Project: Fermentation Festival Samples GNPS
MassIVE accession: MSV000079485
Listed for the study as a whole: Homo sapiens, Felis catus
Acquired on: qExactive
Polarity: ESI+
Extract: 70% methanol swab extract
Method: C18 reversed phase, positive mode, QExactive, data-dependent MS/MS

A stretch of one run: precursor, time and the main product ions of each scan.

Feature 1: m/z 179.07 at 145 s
[105.0338, 73%] [105.0702, 24%] [119.0493, 32%] [119.0856, 20%] [133.0648, 20%] [133.1010, 36%] [147.0439, 100%] [161.0596, 61%] [161.0958, 28%] [179.0705, 93%]

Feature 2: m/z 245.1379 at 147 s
[107.0858, 19%] [121.1013, 8%] [125.0961, 100%] [135.0803, 10%] [153.0907, 8%] [163.1115, 8%] [171.1013, 21%] [189.1119, 63%] [227.1272, 29%] [245.1378, 43%]

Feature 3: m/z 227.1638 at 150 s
[109.1014, 100%] [123.0805, 31%] [125.0961, 18%] [127.1118, 27%] [133.1011, 16%] [149.1322, 14%] [151.1116, 57%] [173.1322, 14%] [191.1428, 17%] [209.1533, 31%]

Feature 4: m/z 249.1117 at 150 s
[129.0699, 8%] [131.0855, 11%] [159.0803, 28%] [161.0960, 11%] [171.0801, 6%] [187.0752, 28%] [189.0908, 15%] [204.0779, 13%] [231.1013, 11%] [249.1118, 100%]

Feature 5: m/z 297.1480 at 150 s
[107.0494, 25%] [133.0647, 50%] [199.0752, 15%] [211.0752, 38%] [223.0754, 36%] [223.1107, 21%] [237.0906, 100%] [251.1061, 14%] [261.1268, 48%] [279.1371, 75%]

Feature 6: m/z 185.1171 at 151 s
[105.0703, 6%] [107.0858, 26%] [109.1015, 5%] [121.1012, 46%] [125.0961, 29%] [131.0854, 13%] [139.1116, 100%] [149.0959, 34%] [167.1064, 17%] [185.1169, 42%]

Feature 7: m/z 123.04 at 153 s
[100.0247, 4%] [105.0338, 100%] [105.0701, 12%] [108.0574, 5%] [117.9662, 19%]

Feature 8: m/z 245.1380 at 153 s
[107.0857, 17%] [125.0961, 100%] [135.0803, 10%] [143.1064, 6%] [153.0907, 7%] [171.1013, 26%] [189.1119, 60%] [199.0437, 4%] [227.1273, 21%] [245.1378, 37%]

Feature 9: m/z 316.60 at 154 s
[110.9755, 20%] [116.9859, 16%] [128.9860, 26%] [167.0701, 29%] [170.9963, 21%] [187.0751, 22%] [219.1008, 18%] [224.0693, 17%] [229.0383, 18%] [249.1117, 100%]

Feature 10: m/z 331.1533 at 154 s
[137.0596, 59%] [149.0595, 20%] [151.0752, 100%] [163.0751, 29%] [189.0906, 35%] [227.1063, 53%] [253.1216, 23%] [255.1012, 43%] [285.1111, 26%] [287.1274, 18%]

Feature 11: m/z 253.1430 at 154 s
[109.0650, 33%] [121.0649, 82%] [147.1167, 25%] [175.1117, 23%] [189.1273, 35%] [193.1220, 21%] [199.1115, 48%] [217.1220, 100%] [235.1328, 35%] [253.1414, 32%]

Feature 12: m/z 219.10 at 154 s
[105.0337, 47%] [131.0854, 18%] [157.0646, 13%] [159.0802, 28%] [163.0276, 21%] [174.0673, 32%] [175.0751, 13%] [189.0907, 100%] [201.0907, 38%] [219.1012, 98%]

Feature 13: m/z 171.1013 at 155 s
[101.0965, 5%] [107.0857, 69%] [109.0651, 2%] [109.1016, 2%] [111.0807, 8%] [117.0701, 6%] [125.0961, 100%] [135.0799, 9%] [153.0907, 7%] [171.1018, 3%]

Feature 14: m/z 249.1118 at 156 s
[129.0698, 7%] [131.0855, 11%] [157.0645, 6%] [159.0802, 28%] [161.0958, 11%] [187.0751, 26%] [189.0908, 14%] [204.0778, 13%] [231.1010, 12%] [249.1116, 100%]

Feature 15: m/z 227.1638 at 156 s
[107.0859, 12%] [109.1013, 23%] [121.1012, 10%] [123.0805, 21%] [125.0961, 100%] [133.1011, 11%] [151.1116, 31%] [189.1120, 10%] [191.1427, 14%] [209.1536, 23%]

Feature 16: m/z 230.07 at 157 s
[105.0338, 100%] [110.1048, 7%] [145.0171, 5%] [149.0596, 17%] [163.0276, 31%] [179.0013, 8%] [181.0382, 6%] [197.0119, 37%] [207.0540, 14%] [215.0225, 13%]

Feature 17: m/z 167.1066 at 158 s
[105.0336, 18%] [107.0858, 94%] [109.0649, 26%] [109.1014, 17%] [121.1012, 100%] [125.0961, 17%] [131.0853, 16%] [149.0959, 61%] [149.1321, 19%] [167.1064, 85%]

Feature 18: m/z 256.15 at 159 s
[105.0338, 100%] [143.0358, 55%] [145.0170, 9%] [149.0598, 16%] [152.0409, 12%] [163.0276, 57%] [171.0492, 9%] [181.0375, 12%] [227.0589, 19%] [245.0693, 45%]

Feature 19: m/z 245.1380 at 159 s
[107.0857, 18%] [109.1013, 3%] [125.0961, 100%] [135.0803, 9%] [143.1065, 5%] [153.0908, 8%] [171.1013, 31%] [189.1119, 51%] [227.1273, 24%] [245.1379, 36%]

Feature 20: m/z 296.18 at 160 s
[102.0678, 39%] [105.0339, 18%] [124.0811, 13%] [133.0859, 100%] [177.1118, 18%] [197.0118, 11%] [198.0157, 15%] [210.1205, 8%] [226.1433, 30%] [268.0565, 17%]

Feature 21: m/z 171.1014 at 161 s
[101.0601, 2%] [101.0965, 6%] [105.0701, 2%] [107.0858, 67%] [109.0653, 4%] [111.0806, 8%] [117.0698, 5%] [125.0961, 100%] [135.0801, 10%] [171.1003, 2%]

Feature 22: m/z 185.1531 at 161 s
[107.0857, 100%] [109.1013, 49%] [111.0806, 58%] [121.1013, 97%] [125.0960, 47%] [139.1114, 44%] [149.0959, 24%] [149.1324, 75%] [167.1063, 31%] [167.1428, 67%]

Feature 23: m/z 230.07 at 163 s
[105.0338, 100%] [109.1014, 6%] [110.1049, 10%] [149.0595, 18%] [163.0275, 32%] [179.0012, 9%] [181.0378, 6%] [197.0119, 41%] [207.0537, 14%] [215.0224, 13%]

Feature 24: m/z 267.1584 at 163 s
[123.0805, 14%] [149.0959, 12%] [167.1064, 20%] [189.1270, 19%] [191.1063, 25%] [207.1375, 17%] [209.1169, 100%] [231.1372, 15%] [249.1478, 34%] [267.1566, 27%]

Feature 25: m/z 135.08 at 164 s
[105.0449, 1%] [105.0702, 5%] [107.0493, 5%] [107.0857, 41%] [109.0650, 2%] [115.0543, 3%] [117.0700, 13%] [135.0804, 100%]

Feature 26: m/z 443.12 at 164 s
[105.0337, 16%] [123.0441, 8%] [149.0596, 75%] [187.0078, 11%] [233.0779, 38%] [247.0076, 25%] [273.0231, 100%] [291.0337, 92%] [295.1012, 7%] [339.0910, 8%]

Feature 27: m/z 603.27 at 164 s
[227.0581, 11%] [245.0692, 85%] [263.0796, 50%] [397.1525, 3%] [415.1631, 100%] [433.1708, 1%] [441.1504, 1%]

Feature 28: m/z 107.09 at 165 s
[103.0545, 3%] [105.0451, 12%] [105.0701, 100%]

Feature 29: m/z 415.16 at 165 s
[105.0340, 3%] [133.0855, 3%] [227.0583, 18%] [245.0692, 100%] [247.0076, 3%] [261.0421, 9%] [263.0797, 57%] [273.1107, 3%] [291.0338, 3%] [415.1562, 4%]

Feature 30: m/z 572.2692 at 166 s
[151.0753, 5%] [161.0595, 7%] [163.0751, 24%] [167.0700, 100%] [179.0700, 5%] [181.0856, 11%] [193.0857, 34%] [233.1167, 7%] [323.1273, 6%] [355.1537, 10%]

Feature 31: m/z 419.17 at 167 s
[167.0701, 43%] [173.0595, 31%] [187.0753, 8%] [205.0856, 37%] [217.0856, 34%] [247.0963, 14%] [315.0856, 47%] [330.1091, 100%] [343.1169, 12%] [383.1484, 13%]

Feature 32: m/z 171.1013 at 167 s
[107.0858, 76%] [109.1012, 7%] [111.0443, 11%] [111.0804, 16%] [125.0961, 100%] [135.0802, 15%] [135.1170, 15%] [153.0906, 20%] [153.1275, 14%] [171.1002, 15%]

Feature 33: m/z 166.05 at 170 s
[100.9913, 10%] [105.0337, 100%] [106.0370, 6%] [119.0016, 12%] [137.0120, 3%] [142.9666, 3%] [142.9791, 2%] [145.0170, 12%] [163.0275, 62%] [164.0311, 2%]

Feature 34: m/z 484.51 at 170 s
[105.0338, 13%] [129.1023, 18%] [149.0596, 100%] [150.0629, 35%] [247.0080, 6%] [248.0098, 5%] [273.0236, 5%] [274.0250, 6%] [291.0340, 4%] [292.0355, 6%]

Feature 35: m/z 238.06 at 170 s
[105.0338, 100%] [106.0370, 4%] [149.0596, 55%] [150.9839, 17%] [182.9740, 6%] [194.9734, 5%] [195.0101, 3%] [212.9842, 18%] [215.0392, 3%] [220.9893, 10%]

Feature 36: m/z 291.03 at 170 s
[105.0337, 28%] [116.9663, 6%] [149.0595, 4%] [187.0083, 3%] [202.9812, 4%] [220.9921, 42%] [247.0076, 100%] [261.0235, 11%] [273.0231, 51%] [291.0336, 47%]

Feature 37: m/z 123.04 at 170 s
[100.0247, 2%] [105.0337, 100%] [105.0701, 1%] [117.9664, 1%] [121.1010, 1%]

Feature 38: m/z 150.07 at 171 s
[105.0337, 28%] [106.0370, 100%]

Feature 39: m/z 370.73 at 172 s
[102.0678, 35%] [105.0338, 6%] [124.0807, 18%] [133.0859, 100%] [146.0937, 6%] [177.1119, 23%] [223.0052, 10%] [229.0736, 8%] [268.9782, 5%] [285.0092, 30%]

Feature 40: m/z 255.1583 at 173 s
[105.0338, 26%] [121.0284, 25%] [123.0804, 15%] [141.0909, 25%] [149.0596, 74%] [151.0755, 14%] [169.0858, 100%] [179.0703, 13%] [219.1382, 12%] [255.1557, 18%]

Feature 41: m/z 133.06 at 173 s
[103.0545, 6%] [105.0701, 100%] [115.0545, 4%] [131.0855, 1%]

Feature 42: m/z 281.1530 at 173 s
[105.0701, 2%] [107.0494, 100%] [121.0648, 7%] [133.0647, 62%] [145.0646, 4%] [147.0802, 36%] [161.0958, 15%] [173.0959, 3%] [187.1115, 39%] [281.1491, 3%]

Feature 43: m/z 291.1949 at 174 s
[107.0857, 52%] [119.0854, 45%] [123.0805, 49%] [135.0805, 56%] [145.1010, 53%] [163.1115, 66%] [205.1217, 41%] [247.0082, 53%] [273.1843, 63%] [291.1942, 100%]

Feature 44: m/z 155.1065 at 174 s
[107.0855, 4%] [109.1014, 100%] [111.0806, 13%] [113.9638, 29%] [119.0856, 13%] [127.1114, 6%] [131.9740, 5%] [137.0959, 26%] [140.0467, 4%] [155.1064, 19%]

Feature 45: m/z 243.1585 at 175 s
[107.0858, 29%] [109.1014, 28%] [111.0806, 44%] [123.1169, 100%] [133.1012, 70%] [139.0755, 36%] [151.1113, 38%] [165.1273, 38%] [207.1377, 59%] [225.1469, 37%]

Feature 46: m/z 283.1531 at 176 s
[101.0600, 35%] [107.0494, 88%] [163.1115, 39%] [183.1013, 31%] [205.1220, 61%] [207.1355, 26%] [223.1325, 79%] [247.1324, 61%] [265.1428, 100%] [283.1508, 100%]

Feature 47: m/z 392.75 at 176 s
[102.0678, 7%] [109.0650, 1%] [124.0805, 7%] [133.0858, 29%] [146.0937, 2%] [149.0232, 100%] [150.0265, 54%] [167.0335, 7%] [168.0365, 3%] [177.1117, 4%]

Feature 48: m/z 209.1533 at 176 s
[107.0858, 43%] [109.1014, 91%] [111.0806, 40%] [121.0648, 37%] [123.0805, 40%] [133.1011, 84%] [149.0596, 59%] [151.1116, 50%] [153.0907, 100%] [173.1323, 43%]

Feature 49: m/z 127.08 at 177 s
[109.0284, 2%] [109.0649, 34%] [109.1014, 100%] [116.9665, 3%]

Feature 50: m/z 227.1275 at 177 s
[109.1014, 26%] [111.0443, 29%] [121.0284, 34%] [121.1013, 33%] [123.0805, 27%] [135.1167, 58%] [145.1010, 34%] [163.1115, 100%] [181.1221, 37%] [227.1272, 68%]

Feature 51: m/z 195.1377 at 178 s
[107.0858, 61%] [119.0857, 71%] [121.1013, 33%] [133.1011, 29%] [135.1167, 100%] [137.0960, 75%] [159.1167, 81%] [177.1272, 75%] [177.1632, 37%] [195.1373, 40%]

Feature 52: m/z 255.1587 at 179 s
[105.0337, 12%] [121.0285, 30%] [123.0804, 10%] [141.0909, 27%] [149.0595, 54%] [151.0751, 12%] [169.0857, 100%] [179.0699, 16%] [209.1534, 12%] [255.1552, 8%]

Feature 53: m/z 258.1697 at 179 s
[104.0709, 21%] [107.0493, 8%] [109.1014, 15%] [119.0857, 15%] [137.0960, 22%] [149.0598, 4%] [155.1065, 100%] [186.0618, 5%] [222.1480, 10%] [240.1586, 9%]

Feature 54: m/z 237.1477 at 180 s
[107.0856, 21%] [109.0650, 28%] [123.0804, 17%] [133.1012, 24%] [139.0752, 48%] [151.0753, 30%] [151.1113, 18%] [159.1169, 21%] [219.1376, 44%] [237.1466, 100%]

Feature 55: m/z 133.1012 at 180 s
[103.0219, 1%] [105.0701, 75%] [115.0542, 3%] [117.0697, 1%] [118.0774, 1%] [131.0853, 7%] [133.1011, 100%]

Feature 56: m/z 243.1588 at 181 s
[107.0858, 24%] [109.1014, 28%] [111.0808, 25%] [123.1169, 96%] [133.1011, 100%] [139.1118, 26%] [151.1113, 25%] [165.1270, 38%] [173.1323, 26%] [207.1376, 42%]

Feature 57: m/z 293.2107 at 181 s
[107.0858, 95%] [109.1014, 71%] [119.0856, 72%] [123.0805, 99%] [125.0961, 100%] [127.1117, 68%] [133.1011, 81%] [135.1168, 89%] [147.1167, 96%] [153.0909, 84%]

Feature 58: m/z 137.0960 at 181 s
[105.0451, 1%] [107.0856, 3%] [109.0650, 11%] [109.1014, 52%] [117.0702, 2%] [119.0492, 1%] [119.0856, 37%] [122.0360, 1%] [122.0718, 1%] [137.0960, 100%]

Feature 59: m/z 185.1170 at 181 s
[107.0859, 18%] [111.1169, 11%] [121.1013, 100%] [125.0596, 8%] [131.0855, 8%] [139.1116, 46%] [149.0961, 8%] [153.0546, 15%] [167.1064, 8%] [185.1157, 11%]

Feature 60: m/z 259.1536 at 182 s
[107.0857, 6%] [111.1171, 9%] [121.1012, 67%] [139.1116, 100%] [149.0959, 11%] [156.1099, 10%] [185.1170, 10%] [203.1275, 66%] [241.1419, 5%] [259.1530, 32%]

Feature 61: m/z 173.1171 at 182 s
[109.1014, 100%] [113.0597, 21%] [113.0962, 66%] [119.0856, 51%] [131.0854, 75%] [137.0959, 86%] [145.1009, 34%] [150.0142, 28%] [155.1064, 95%] [158.1086, 17%]

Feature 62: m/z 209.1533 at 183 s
[107.0858, 38%] [109.1014, 92%] [111.0806, 35%] [127.0753, 34%] [133.1011, 66%] [151.1116, 35%] [153.0908, 100%] [173.1323, 31%] [177.0544, 30%] [209.1531, 27%]

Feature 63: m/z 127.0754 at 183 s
[109.0650, 44%] [109.1014, 98%] [116.9659, 3%] [127.0754, 100%]

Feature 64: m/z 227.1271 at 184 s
[107.0858, 23%] [109.1014, 21%] [121.1012, 21%] [127.0754, 24%] [135.1167, 63%] [145.1010, 29%] [163.1115, 100%] [181.1219, 21%] [209.1170, 15%] [227.1273, 73%]

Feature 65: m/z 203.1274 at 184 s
[105.0700, 14%] [107.0857, 9%] [111.1171, 10%] [119.0860, 15%] [121.1012, 84%] [133.1014, 12%] [139.1115, 100%] [147.1168, 11%] [149.0962, 9%] [203.1273, 32%]

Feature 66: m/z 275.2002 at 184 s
[107.0858, 45%] [109.1014, 42%] [119.0855, 49%] [123.0806, 56%] [133.1011, 61%] [135.0804, 93%] [135.1166, 57%] [147.1166, 69%] [149.0959, 100%] [275.1996, 65%]

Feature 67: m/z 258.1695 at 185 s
[101.0601, 2%] [104.0709, 22%] [109.1014, 14%] [113.0597, 3%] [119.0856, 15%] [137.0960, 22%] [154.1223, 3%] [155.1064, 100%] [222.1483, 9%] [240.1588, 8%]

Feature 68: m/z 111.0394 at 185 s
[111.0442, 52%] [111.0806, 100%]

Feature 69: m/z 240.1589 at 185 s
[109.1017, 2%] [119.0856, 2%] [137.0963, 4%] [154.1224, 62%] [166.0860, 10%] [194.1536, 34%] [204.1384, 2%] [222.1484, 100%] [240.1588, 30%]

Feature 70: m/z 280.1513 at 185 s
[149.0235, 8%] [150.0267, 11%] [212.0788, 6%] [225.0903, 2%] [226.0945, 8%] [238.0949, 8%] [257.0689, 2%] [262.1165, 2%] [262.1408, 97%] [280.1523, 100%]

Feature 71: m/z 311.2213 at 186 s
[107.0858, 77%] [123.0805, 66%] [125.0961, 86%] [127.1117, 100%] [149.0958, 48%] [155.1063, 65%] [165.1271, 48%] [189.1270, 67%] [225.1120, 48%] [275.2000, 54%]

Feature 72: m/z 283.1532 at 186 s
[107.0493, 100%] [107.0857, 11%] [135.1167, 30%] [145.1009, 16%] [149.0232, 18%] [163.1116, 53%] [189.1275, 10%] [227.1273, 40%] [265.1414, 10%] [283.1507, 37%]

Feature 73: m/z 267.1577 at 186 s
[109.0650, 16%] [121.1012, 18%] [123.0805, 15%] [151.0740, 17%] [189.1272, 18%] [207.1373, 15%] [209.1165, 18%] [231.1372, 17%] [249.1476, 28%] [267.1566, 100%]

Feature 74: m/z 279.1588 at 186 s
[105.0701, 6%] [107.0856, 7%] [109.0649, 17%] [123.0802, 7%] [125.0963, 8%] [135.0801, 6%] [149.0232, 100%] [211.0762, 6%] [237.0914, 7%] [279.1580, 51%]

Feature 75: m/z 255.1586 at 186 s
[121.0284, 16%] [121.1011, 11%] [135.1167, 12%] [141.0908, 26%] [151.0751, 11%] [151.1116, 12%] [169.0856, 100%] [179.0697, 13%] [209.1533, 15%] [255.1566, 18%]

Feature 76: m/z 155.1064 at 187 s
[101.0601, 7%] [109.0651, 4%] [109.1014, 100%] [111.0807, 3%] [113.0598, 14%] [113.9638, 16%] [119.0856, 25%] [127.1117, 19%] [137.0959, 37%] [155.1065, 25%]

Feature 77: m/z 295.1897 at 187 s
[121.1013, 21%] [125.0598, 31%] [127.1118, 29%] [153.0910, 21%] [163.1116, 22%] [167.1065, 21%] [191.1062, 29%] [209.1169, 100%] [277.1794, 19%] [295.1875, 45%]

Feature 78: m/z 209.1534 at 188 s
[107.0858, 75%] [121.0649, 49%] [121.1013, 49%] [133.1011, 62%] [135.1167, 58%] [139.1116, 100%] [145.1011, 50%] [149.0595, 59%] [163.1115, 60%] [209.1534, 77%]

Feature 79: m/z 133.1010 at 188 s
[103.0547, 2%] [105.0701, 75%] [115.0542, 2%] [118.0776, 2%] [122.0486, 1%] [131.0856, 7%] [133.1011, 100%]

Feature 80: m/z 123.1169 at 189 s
[100.0246, 2%] [105.0338, 2%] [105.0701, 2%] [116.9664, 1%] [117.9659, 4%] [121.1015, 1%] [123.1168, 100%]

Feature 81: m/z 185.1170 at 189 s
[101.0598, 4%] [107.0857, 11%] [111.1170, 13%] [119.0856, 3%] [121.1012, 100%] [131.0855, 9%] [139.1116, 42%] [149.0958, 5%] [167.1064, 4%] [185.1159, 4%]

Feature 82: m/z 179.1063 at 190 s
[105.0338, 36%] [105.0701, 33%] [119.0492, 15%] [119.0856, 42%] [133.1011, 100%] [137.0599, 13%] [147.0438, 20%] [151.1117, 16%] [161.0959, 42%] [179.1064, 76%]

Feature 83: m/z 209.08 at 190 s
[107.0857, 83%] [121.0649, 57%] [133.1010, 54%] [135.1167, 100%] [145.1010, 73%] [149.0596, 84%] [151.1116, 68%] [163.1115, 88%] [177.0543, 73%] [191.1428, 53%]

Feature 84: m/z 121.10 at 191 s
[103.0545, 6%] [105.0702, 19%] [115.9700, 15%] [119.0855, 3%] [121.1012, 100%]

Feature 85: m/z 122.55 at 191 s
[100.0247, 23%] [105.0338, 22%] [105.0705, 7%] [115.0604, 6%] [116.9663, 100%] [117.9664, 38%]

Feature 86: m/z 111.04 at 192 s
[111.0442, 48%] [111.0807, 100%]

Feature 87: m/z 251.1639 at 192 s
[111.0806, 34%] [123.0805, 42%] [125.0961, 35%] [133.1012, 59%] [135.0804, 26%] [151.1116, 43%] [169.1221, 100%] [175.1116, 33%] [233.1531, 54%] [251.1633, 74%]

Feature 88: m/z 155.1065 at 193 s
[101.0600, 7%] [109.0650, 4%] [109.1014, 100%] [113.0599, 14%] [113.9638, 16%] [119.0857, 29%] [127.1118, 21%] [131.9741, 4%] [137.0959, 31%] [155.1066, 27%]

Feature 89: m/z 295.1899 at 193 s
[121.1012, 13%] [125.0597, 26%] [127.1117, 25%] [155.1064, 10%] [163.1115, 18%] [181.1221, 17%] [191.1063, 24%] [209.1169, 100%] [277.1791, 9%] [295.1875, 12%]

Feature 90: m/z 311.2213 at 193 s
[107.0857, 92%] [123.0805, 69%] [125.0960, 92%] [127.1117, 100%] [155.1064, 66%] [165.1271, 64%] [175.1478, 64%] [189.1273, 66%] [193.1584, 75%] [275.2000, 74%]

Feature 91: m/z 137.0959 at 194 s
[107.0857, 2%] [109.0650, 16%] [109.1013, 39%] [110.0082, 1%] [117.0704, 2%] [119.0491, 2%] [119.0856, 29%] [122.0362, 3%] [137.0960, 100%]

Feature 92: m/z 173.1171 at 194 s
[105.0337, 14%] [109.1014, 68%] [113.0599, 12%] [119.0856, 34%] [122.0192, 8%] [127.1115, 9%] [131.0854, 9%] [137.0959, 48%] [150.0139, 15%] [155.1064, 100%]

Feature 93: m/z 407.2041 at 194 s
[149.0960, 4%] [233.1146, 4%] [251.1248, 58%] [253.0546, 4%] [265.1392, 3%] [291.1559, 3%] [293.1352, 9%] [361.1485, 3%] [389.1911, 14%] [407.2027, 100%]

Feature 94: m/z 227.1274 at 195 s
[107.0858, 17%] [109.1013, 11%] [119.0856, 10%] [121.1012, 16%] [133.1012, 7%] [135.1167, 59%] [145.1010, 28%] [163.1115, 100%] [181.1221, 18%] [227.1273, 72%]

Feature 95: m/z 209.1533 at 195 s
[107.0858, 63%] [117.0699, 20%] [119.0856, 26%] [121.0648, 28%] [121.1012, 31%] [133.1011, 20%] [135.1167, 100%] [145.1010, 77%] [149.0596, 26%] [163.1115, 87%]

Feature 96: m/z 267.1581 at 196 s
[121.1013, 54%] [123.0806, 46%] [133.1012, 49%] [163.1116, 63%] [189.1271, 48%] [191.1060, 51%] [209.1168, 62%] [231.1380, 55%] [249.1475, 78%] [267.1566, 100%]

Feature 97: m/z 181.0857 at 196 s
[107.0857, 26%] [111.0443, 11%] [121.0649, 25%] [121.1013, 22%] [135.0804, 100%] [135.1166, 23%] [145.1010, 12%] [163.0751, 52%] [163.1115, 27%] [181.0857, 53%]

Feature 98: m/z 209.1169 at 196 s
[105.0701, 13%] [107.0494, 19%] [107.0858, 61%] [117.0700, 19%] [119.0856, 22%] [121.0649, 19%] [121.1012, 27%] [135.1167, 100%] [145.1010, 72%] [163.1115, 90%]

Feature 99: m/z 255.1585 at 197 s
[107.0857, 68%] [109.0651, 35%] [109.1012, 46%] [111.0806, 33%] [121.1014, 32%] [123.0806, 32%] [135.1166, 100%] [151.1115, 37%] [169.0860, 89%] [255.1578, 45%]

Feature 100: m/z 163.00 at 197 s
[105.0338, 10%] [107.0858, 2%] [116.9663, 19%] [117.0699, 2%] [119.0493, 2%] [121.0649, 1%] [135.1168, 2%] [139.9820, 100%] [145.0646, 2%] [145.1010, 4%]

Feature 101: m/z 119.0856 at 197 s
[103.0544, 2%] [109.0649, 9%] [115.0543, 1%] [117.0699, 13%] [119.0849, 100%]

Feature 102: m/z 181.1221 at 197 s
[107.0857, 53%] [111.0443, 48%] [121.0648, 35%] [121.1013, 72%] [135.0804, 100%] [135.1167, 66%] [145.1010, 36%] [163.0752, 56%] [163.1114, 81%] [181.1218, 76%]

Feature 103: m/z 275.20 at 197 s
[105.0701, 29%] [119.0856, 27%] [131.0856, 24%] [133.1009, 27%] [147.1166, 36%] [159.1169, 23%] [171.1161, 22%] [189.1271, 100%] [257.1895, 31%] [275.1997, 95%]

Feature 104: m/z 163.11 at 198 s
[105.0338, 26%] [107.0858, 2%] [116.9663, 17%] [117.0698, 2%] [119.0494, 2%] [135.1163, 1%] [139.9820, 100%] [145.0645, 2%] [145.1011, 2%] [163.1115, 5%]

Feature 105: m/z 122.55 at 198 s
[100.0246, 28%] [105.0336, 11%] [105.0703, 11%] [115.9703, 7%] [116.9664, 100%] [117.9660, 46%]

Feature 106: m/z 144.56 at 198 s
[103.9559, 3%] [104.0089, 5%] [117.0701, 4%] [121.9663, 20%] [122.0193, 100%]

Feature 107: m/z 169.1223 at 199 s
[105.0702, 27%] [107.0857, 61%] [109.0286, 23%] [109.0649, 21%] [109.1014, 100%] [111.0806, 35%] [123.1169, 77%] [133.1011, 62%] [151.1115, 56%] [169.1220, 36%]

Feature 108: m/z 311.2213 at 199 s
[105.0702, 39%] [107.0858, 85%] [109.1014, 43%] [123.0804, 36%] [125.0961, 100%] [127.1117, 82%] [155.1066, 52%] [175.1479, 68%] [189.1272, 55%] [193.1585, 81%]

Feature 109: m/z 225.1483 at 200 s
[107.0858, 32%] [109.0650, 25%] [119.0492, 64%] [125.0962, 24%] [147.1168, 27%] [149.0958, 34%] [163.0753, 46%] [165.1273, 30%] [207.1377, 100%] [225.1474, 31%]

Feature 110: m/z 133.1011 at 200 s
[103.0544, 2%] [105.0339, 1%] [105.0701, 100%] [118.0777, 1%] [131.0853, 5%] [133.1011, 99%]

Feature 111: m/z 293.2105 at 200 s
[105.0701, 57%] [107.0858, 98%] [123.0805, 76%] [125.0961, 79%] [127.1118, 100%] [149.0958, 56%] [175.1479, 56%] [189.1271, 74%] [193.1585, 49%] [275.2000, 56%]

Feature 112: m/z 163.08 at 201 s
[105.0338, 100%] [116.9663, 4%] [139.9819, 40%] [145.0645, 2%]

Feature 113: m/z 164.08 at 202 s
[105.0338, 45%] [106.0371, 100%] [113.9641, 1%] [116.9662, 7%] [117.9663, 9%] [139.9820, 11%] [140.9819, 42%] [164.0786, 55%]

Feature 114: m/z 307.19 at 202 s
[107.0492, 10%] [109.0649, 9%] [123.0805, 14%] [137.0966, 9%] [149.0956, 9%] [151.0749, 9%] [163.1113, 9%] [173.0959, 9%] [289.1799, 18%] [307.1887, 100%]

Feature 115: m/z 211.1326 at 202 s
[105.0701, 40%] [107.0857, 39%] [113.0599, 43%] [125.0961, 100%] [133.1011, 81%] [135.1167, 46%] [147.1166, 43%] [175.1116, 46%] [175.1478, 41%] [193.1221, 43%]

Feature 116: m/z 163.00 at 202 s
[105.0338, 100%] [116.9663, 3%] [139.9820, 27%]

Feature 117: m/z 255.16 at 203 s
[107.0859, 62%] [109.1015, 19%] [119.0857, 22%] [121.1012, 30%] [133.1011, 18%] [135.1168, 100%] [145.1013, 20%] [169.0854, 22%] [237.1479, 16%] [255.1570, 23%]

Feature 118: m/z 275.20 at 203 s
[105.0701, 24%] [109.1013, 16%] [119.0859, 30%] [131.0855, 21%] [133.1012, 38%] [145.1010, 21%] [147.1167, 39%] [189.1273, 100%] [257.1897, 17%] [275.2001, 90%]
